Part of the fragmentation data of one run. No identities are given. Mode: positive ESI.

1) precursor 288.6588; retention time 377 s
86.0959 = 22; 104.1058 = 46; 112.9891 = 38; 124.9987 = 29; 136.9311 = 21; 162.9475 = 28; 180.9579 = 15; 184.0716 = 100
192.9562 = 24; 210.9677 = 14

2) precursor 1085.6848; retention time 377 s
104.1061 = 30; 520.3417 = 9; 521.3355 = 7; 542.3223 = 26; 543.3261 = 7; 544.3394 = 100; 545.3451 = 34; 566.3220 = 40
567.3228 = 7; 568.3355 = 11

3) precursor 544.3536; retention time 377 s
86.0958 = 7; 104.1061 = 35; 105.1096 = 2; 124.9988 = 7; 184.0723 = 100; 185.0756 = 6; 483.2464 = 4; 526.3289 = 4

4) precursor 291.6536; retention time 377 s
86.0961 = 26; 104.1066 = 60; 112.9902 = 38; 124.9992 = 29; 136.9297 = 19; 162.9453 = 29; 180.9560 = 21; 184.0725 = 100
192.9559 = 18; 240.0989 = 16

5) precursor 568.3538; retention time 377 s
86.0964 = 8; 104.1059 = 69; 124.9978 = 5; 146.9807 = 14; 184.0721 = 100; 185.0752 = 7; 507.2483 = 66; 508.2515 = 20
550.3296 = 6; 566.3213 = 5

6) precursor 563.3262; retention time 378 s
86.0959 = 6; 104.1061 = 59; 105.1080 = 3; 146.9797 = 5; 184.0709 = 18; 507.2477 = 100; 508.2520 = 20; 533.7773 = 2
534.2750 = 2; 550.3223 = 3

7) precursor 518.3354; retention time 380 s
86.0956 = 21; 104.1061 = 21; 146.9806 = 100; 184.0714 = 79; 240.0986 = 6; 257.2460 = 8; 313.2732 = 96; 314.2773 = 20
459.2486 = 55; 460.2543 = 17

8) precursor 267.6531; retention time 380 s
104.1060 = 49; 112.9907 = 20; 124.9985 = 65; 130.9995 = 18; 136.9300 = 27; 162.9450 = 32; 166.0602 = 17; 180.9577 = 35
184.0725 = 100; 240.0993 = 46

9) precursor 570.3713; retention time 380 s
104.1057 = 15; 111.0435 = 3; 180.9547 = 3; 184.0721 = 100; 185.0765 = 11; 240.0998 = 3; 431.1858 = 3; 508.2585 = 3

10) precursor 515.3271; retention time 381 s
86.0964 = 8; 104.1053 = 14; 146.9801 = 54; 184.0733 = 10; 313.2723 = 50; 314.2767 = 8; 459.2468 = 100; 460.2546 = 15
512.3205 = 16; 512.8236 = 10

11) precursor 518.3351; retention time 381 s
86.0954 = 15; 104.1063 = 31; 124.9985 = 9; 146.9798 = 71; 184.0725 = 100; 185.0741 = 5; 313.2734 = 45; 314.2768 = 14
459.2448 = 36; 460.2529 = 5

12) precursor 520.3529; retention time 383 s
71.0721 = 5; 86.0971 = 10; 104.1069 = 20; 146.9831 = 17; 166.0632 = 6; 184.0723 = 100; 313.2751 = 24; 459.2443 = 12
460.2516 = 7; 518.3243 = 6

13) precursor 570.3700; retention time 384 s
86.0963 = 2; 104.1062 = 30; 124.9982 = 4; 146.9821 = 5; 184.0721 = 100; 185.0756 = 5; 258.1106 = 2; 552.3475 = 4
553.3479 = 3

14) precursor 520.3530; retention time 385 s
86.0955 = 17; 104.1050 = 38; 124.9981 = 16; 146.9797 = 11; 184.0729 = 100; 313.2708 = 16; 326.9221 = 5; 459.2473 = 67
460.2530 = 12

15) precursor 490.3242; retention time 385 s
259.6088 = 100; 415.6570 = 97

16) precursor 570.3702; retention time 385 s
86.0952 = 7; 104.1059 = 47; 105.1095 = 3; 124.9992 = 7; 166.0609 = 3; 184.0720 = 100; 185.0741 = 6; 258.1089 = 4
552.3425 = 3

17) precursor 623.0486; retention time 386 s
351.9575 = 7; 393.9690 = 20; 413.9767 = 11; 415.9711 = 9; 455.9861 = 17; 475.9939 = 16; 477.9899 = 31; 540.0057 = 100
541.0093 = 14; 558.0154 = 27

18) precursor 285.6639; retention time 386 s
86.0952 = 21; 104.1064 = 42; 112.9905 = 19; 124.9981 = 11; 131.0006 = 8; 136.9306 = 13; 139.0299 = 9; 162.9458 = 22
180.9567 = 10; 184.0717 = 100

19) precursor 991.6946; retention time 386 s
104.1059 = 12; 184.0731 = 4; 478.3301 = 3; 496.3389 = 100; 497.3442 = 24; 498.3448 = 4; 518.3229 = 3; 599.4381 = 4

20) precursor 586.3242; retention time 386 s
86.0948 = 7; 104.1047 = 46; 146.9821 = 17; 431.1857 = 5; 459.2498 = 100; 460.2537 = 29; 518.3194 = 37; 519.3199 = 8
583.3372 = 17; 584.3530 = 9

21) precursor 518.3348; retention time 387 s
86.0954 = 9; 104.1060 = 59; 105.1093 = 4; 146.9806 = 18; 184.0720 = 4; 313.2725 = 21; 314.2761 = 6; 459.2476 = 100
460.2510 = 25; 478.3281 = 5

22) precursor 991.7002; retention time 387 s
104.1059 = 8; 184.0723 = 3; 478.3312 = 2; 496.3398 = 100; 497.3433 = 26; 498.3470 = 4; 599.4388 = 3

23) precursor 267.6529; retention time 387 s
86.0957 = 27; 104.1060 = 46; 112.9901 = 54; 124.9985 = 23; 131.0004 = 17; 136.9285 = 29; 162.9454 = 39; 180.9554 = 21
184.0721 = 100; 192.9557 = 17

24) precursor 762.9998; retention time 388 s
104.1061 = 52; 184.0719 = 39; 459.2463 = 8; 496.3384 = 7; 515.3147 = 12; 515.8176 = 6; 518.3223 = 100; 519.3240 = 24
759.5688 = 31; 760.5793 = 16

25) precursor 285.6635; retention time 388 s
86.0946 = 30; 104.1056 = 61; 112.9892 = 46; 124.9982 = 15; 136.9307 = 21; 162.9459 = 48; 163.0159 = 12; 184.0718 = 100
192.9564 = 32; 210.9668 = 33

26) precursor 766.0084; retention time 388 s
104.1065 = 47; 459.2419 = 7; 496.3375 = 9; 515.3134 = 17; 518.3223 = 100; 519.3251 = 26; 520.3328 = 7; 762.9826 = 26
763.4847 = 45; 763.9827 = 12

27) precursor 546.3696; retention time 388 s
86.0956 = 5; 104.1060 = 33; 105.1098 = 2; 124.9984 = 5; 184.0719 = 100; 185.0756 = 7; 258.1099 = 3; 528.3445 = 5

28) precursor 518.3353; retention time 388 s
86.0957 = 8; 104.1060 = 58; 146.9804 = 20; 184.0723 = 13; 313.2723 = 26; 314.2772 = 8; 459.2481 = 100; 460.2503 = 24
461.2523 = 5; 478.3305 = 4

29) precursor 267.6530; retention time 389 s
104.1058 = 57; 112.9902 = 50; 124.9985 = 19; 139.0303 = 11; 154.9403 = 15; 162.9469 = 53; 180.9553 = 21; 184.0719 = 100
198.9694 = 13; 210.9647 = 14

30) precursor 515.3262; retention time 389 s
86.0961 = 6; 104.1057 = 50; 105.1100 = 2; 146.9800 = 6; 313.2728 = 3; 459.2470 = 100; 460.2484 = 15; 478.3292 = 5
485.7762 = 3; 512.3193 = 4

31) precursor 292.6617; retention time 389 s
86.0955 = 24; 104.1063 = 55; 112.9895 = 32; 124.9998 = 16; 136.9293 = 14; 162.9453 = 17; 180.9561 = 14; 184.0730 = 100
192.9551 = 18; 210.9666 = 15

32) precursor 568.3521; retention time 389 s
86.0961 = 5; 104.1060 = 60; 105.1097 = 7; 146.9805 = 26; 184.0720 = 24; 363.2877 = 14; 385.2782 = 3; 509.2635 = 100
510.2681 = 31; 511.2693 = 5

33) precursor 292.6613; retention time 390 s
104.1054 = 55; 112.9899 = 37; 124.9991 = 33; 162.9462 = 32; 180.9544 = 21; 184.0718 = 100; 198.9679 = 17; 210.9670 = 13
228.9787 = 13; 240.0970 = 17

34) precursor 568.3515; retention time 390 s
86.0957 = 8; 104.1058 = 72; 146.9781 = 11; 184.0731 = 46; 321.2083 = 3; 363.2928 = 7; 473.2029 = 4; 509.1218 = 4
509.2634 = 100; 510.2706 = 22

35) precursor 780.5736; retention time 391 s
86.0959 = 5; 104.1045 = 12; 146.9786 = 13; 184.0711 = 100; 503.3358 = 4; 597.4788 = 9; 598.4924 = 6; 721.4781 = 8
722.4772 = 4; 723.4812 = 5

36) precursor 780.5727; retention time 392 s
134.0918 = 5; 146.9810 = 27; 184.0729 = 100; 575.4955 = 8; 597.4905 = 13; 598.5012 = 7; 714.2601 = 4; 721.4738 = 10
722.4922 = 7; 723.4888 = 5

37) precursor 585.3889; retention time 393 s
310.9962 = 31; 518.3193 = 30; 558.0145 = 62; 582.3679 = 39; 583.3512 = 100

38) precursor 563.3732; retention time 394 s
249.1761 = 100; 475.2213 = 85; 478.3353 = 63; 507.0058 = 77; 518.2393 = 59; 560.8632 = 63; 561.3463 = 73

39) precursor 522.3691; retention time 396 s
86.0955 = 8; 104.1061 = 31; 124.9990 = 7; 184.0724 = 100; 185.0757 = 7; 258.1091 = 3; 339.2884 = 3; 504.3446 = 4

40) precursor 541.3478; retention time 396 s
104.1062 = 66; 105.1097 = 4; 146.9826 = 4; 184.0727 = 4; 339.2915 = 6; 485.2631 = 100; 486.2679 = 17; 504.3415 = 6
511.7975 = 5; 512.2950 = 3

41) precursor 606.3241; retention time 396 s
104.1061 = 100; 475.2195 = 19; 485.2696 = 19; 486.2697 = 17; 501.2427 = 15; 504.2785 = 48; 505.2761 = 11; 545.3426 = 15
560.3016 = 32; 561.3209 = 9

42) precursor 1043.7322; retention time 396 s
104.1058 = 24; 184.0780 = 2; 504.3420 = 7; 522.3550 = 100; 523.3622 = 29; 524.3578 = 4; 537.3862 = 2; 544.3414 = 14
545.3400 = 5; 827.9771 = 3

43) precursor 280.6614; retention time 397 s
86.0959 = 26; 104.1062 = 68; 112.9904 = 39; 124.9976 = 15; 131.0000 = 11; 136.9310 = 13; 162.9469 = 31; 180.9559 = 15
184.0719 = 100; 192.9554 = 19

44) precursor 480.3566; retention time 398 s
86.0954 = 22; 104.1057 = 95; 105.1089 = 5; 124.9986 = 53; 166.0615 = 13; 181.0251 = 24; 184.0717 = 100; 185.0737 = 5
240.0973 = 23; 241.1045 = 4

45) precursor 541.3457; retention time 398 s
104.1061 = 71; 105.1091 = 3; 146.9809 = 4; 339.2878 = 6; 485.2641 = 100; 486.2692 = 15; 504.3467 = 6; 511.7941 = 5
512.2952 = 3; 541.3416 = 26

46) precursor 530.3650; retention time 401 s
104.1057 = 13; 171.1010 = 28; 257.1746 = 100; 258.1788 = 15; 343.2492 = 41; 427.2697 = 52; 428.2682 = 12; 473.2612 = 13
513.3407 = 78; 514.3456 = 32

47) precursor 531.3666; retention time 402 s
97.1005 = 39; 125.0962 = 49; 171.1004 = 90; 189.1098 = 52; 239.1649 = 25; 257.1747 = 100; 343.2488 = 30; 427.2699 = 36
513.3419 = 59; 514.3460 = 19

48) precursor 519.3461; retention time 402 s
86.0949 = 3; 104.1059 = 38; 133.0840 = 3; 184.0721 = 100; 185.0732 = 4; 258.1090 = 4; 339.2995 = 3; 459.2491 = 4
504.3462 = 14; 505.3493 = 5

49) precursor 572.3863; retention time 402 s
86.0962 = 5; 104.1056 = 41; 125.0012 = 3; 184.0726 = 100; 185.0777 = 5; 258.1080 = 3; 313.1299 = 3; 331.1449 = 6
554.3754 = 4; 569.3010 = 10

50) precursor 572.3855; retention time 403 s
86.0974 = 5; 104.1061 = 40; 105.1088 = 2; 184.0729 = 100; 185.0760 = 7; 258.1108 = 5; 554.3629 = 5; 555.3643 = 4
569.2976 = 4; 570.3010 = 2

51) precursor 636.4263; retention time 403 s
133.0821 = 81; 226.9531 = 100

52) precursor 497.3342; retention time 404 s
104.1074 = 26; 146.9799 = 16; 184.0729 = 100; 478.3282 = 17; 494.8030 = 21; 495.3185 = 18

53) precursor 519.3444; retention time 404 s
86.0967 = 6; 104.1065 = 51; 105.1114 = 5; 184.0722 = 100; 339.2892 = 4; 361.1998 = 5; 368.8742 = 4; 459.2467 = 6
504.3457 = 6; 505.3625 = 4

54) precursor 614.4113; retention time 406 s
338.2003 = 83; 530.8425 = 100; 531.0198 = 88; 611.8794 = 85

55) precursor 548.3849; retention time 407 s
86.0955 = 7; 89.0597 = 2; 104.1057 = 37; 105.1083 = 3; 124.9981 = 6; 184.0724 = 100; 185.0760 = 7; 258.1065 = 6
385.2057 = 7; 530.3613 = 3

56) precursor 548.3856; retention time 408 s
81.0685 = 4; 86.0954 = 6; 104.1059 = 30; 124.9975 = 4; 184.0727 = 100; 185.0752 = 7; 258.1129 = 4; 365.3016 = 4
385.2087 = 4; 530.3624 = 10

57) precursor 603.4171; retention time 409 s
89.0588 = 6; 155.0089 = 14; 177.1113 = 6; 341.3024 = 100; 342.3080 = 18; 429.2904 = 5; 565.3209 = 6

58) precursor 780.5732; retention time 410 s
86.0951 = 5; 146.9800 = 28; 184.0722 = 100; 575.4996 = 9; 576.5063 = 4; 597.4844 = 20; 598.4840 = 7; 599.4948 = 5
721.4805 = 25; 722.4783 = 14

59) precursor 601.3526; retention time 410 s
71.0847 = 6; 98.9820 = 7; 137.1363 = 5; 155.0084 = 18; 267.2686 = 5; 341.3047 = 100; 342.3090 = 21; 512.8969 = 4
550.3157 = 5; 570.3835 = 5

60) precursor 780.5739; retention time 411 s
86.0955 = 5; 146.9815 = 25; 184.0728 = 100; 185.0767 = 4; 575.5075 = 15; 597.4883 = 21; 598.4868 = 8; 599.4821 = 5
721.4794 = 30; 722.4819 = 10

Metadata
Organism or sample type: Homo sapiens
Mass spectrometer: maXis
Preparation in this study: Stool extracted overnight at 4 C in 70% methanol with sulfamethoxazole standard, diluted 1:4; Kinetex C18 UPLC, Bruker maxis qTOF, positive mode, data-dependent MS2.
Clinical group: inflammatory bowel disease
Material: blood serum
Project: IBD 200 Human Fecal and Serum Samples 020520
